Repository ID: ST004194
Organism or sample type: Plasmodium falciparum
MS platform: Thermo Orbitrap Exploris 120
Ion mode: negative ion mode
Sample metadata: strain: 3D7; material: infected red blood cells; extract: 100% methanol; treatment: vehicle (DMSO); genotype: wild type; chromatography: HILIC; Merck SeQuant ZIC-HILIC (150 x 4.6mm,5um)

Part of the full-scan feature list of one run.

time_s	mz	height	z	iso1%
399	751.548	6.6e4	-	-
400	670.459	1.4e5	-	-
400	405.178	9.1e4	-	-
401	214.833	6.6e4	-	-
401	135.971	6.3e4	-	-
401	186.056	3.7e5	-	-
402	375.188	7.9e4	-	-
402	93.020	6.8e4	-	-
403	623.268	1.4e5	1	31
403	277.181	7.0e4	-	-
404	865.572	7.9e4	-	-
405	589.328	1.7e5	1	36
405	401.183	1.3e5	1	31
405	792.556	6.3e4	-	-
406	740.524	1.1e5	-	-
406	748.527	6.8e4	-	-
406	285.134	6.4e4	-	-
410	385.173	1.6e5	-	-
411	178.051	3.5e5	-	-
411	218.103	2.3e5	-	-
411	93.020	7.5e4	-	-
412	817.512	9.9e4	-	-
412	626.295	7.3e4	-	-
413	260.104	1.2e5	-	-
413	277.181	6.3e4	-	-
415	616.372	9.2e4	-	-
416	569.265	2.9e5	1	36
416	702.395	1.2e5	-	-
416	462.246	8.6e4	-	-
416	382.173	7.1e4	-	-
417	548.321	7.6e4	-	-
417	93.020	6.6e4	-	-
418	87.009	5.7e5	-	-
418	522.268	1.0e5	-	-
419	271.228	1.2e5	-	-
419	927.560	8.3e4	1	64
419	549.306	6.6e4	-	-
420	249.055	2.5e5	-	-
422	701.392	3.1e5	-	-
422	300.135	2.2e5	-	-
422	591.344	4.3e5	-	-
424	878.507	1.7e5	1	48
424	725.326	9.1e4	2	80
424	344.183	7.3e4	-	-
425	105.936	2.5e5	-	-
425	167.058	8.1e4	-	-
426	195.033	6.4e5	1	7
426	341.146	3.8e5	1	16
426	213.124	2.3e5	-	-
426	164.035	1.6e5	-	-
426	169.098	1.6e5	-	-
426	205.832	7.8e4	-	-
427	360.128	7.8e4	-	-
427	166.984	6.5e4	-	-
428	716.303	7.8e4	-	-
429	377.142	1.1e5	-	-
429	673.367	6.9e4	-	-
430	359.125	4.1e5	-	-
430	499.252	1.9e5	1	21
430	592.347	1.4e5	-	-
430	286.079	7.1e4	-	-
432	413.224	8.9e4	-	-
433	130.051	1.3e5	-	-
434	412.220	4.5e5	-	-
435	372.189	8.4e4	-	-
436	185.082	3.3e5	1	12
436	168.050	8.0e4	-	-
436	93.020	7.0e4	-	-
437	547.317	3.0e5	-	-
439	96.970	1.6e5	-	-
440	185.106	1.6e5	-	-
440	650.319	1.2e5	-	-
442	93.020	7.3e4	-	-
443	107.934	1.1e5	-	-
443	398.204	7.3e4	-	-
443	296.136	6.5e4	-	-
443	253.131	1.3e5	-	-
444	649.411	9.7e4	1	37
445	93.034	1.3e5	-	-
445	534.235	1.3e5	-	-
445	134.047	6.6e4	-	-
445	689.466	6.6e4	-	-
446	616.339	7.0e4	-	-
447	789.481	1.2e5	-	-
447	328.045	6.3e4	-	-
448	580.285	1.5e5	-	-
448	173.093	1.4e5	-	-
448	110.976	1.0e5	-	-
448	421.220	6.6e4	-	-
448	164.002	6.3e4	-	-
449	449.183	2.4e5	-	-
449	491.229	1.3e5	-	-
449	411.056	1.2e5	-	-
450	547.733	2.1e5	2	47
450	101.734	1.2e5	-	-
450	423.093	1.2e5	-	-
450	92.022	8.5e4	-	-
450	203.834	7.6e4	-	-
450	181.051	7.4e4	-	-
451	341.183	3.6e5	1	17
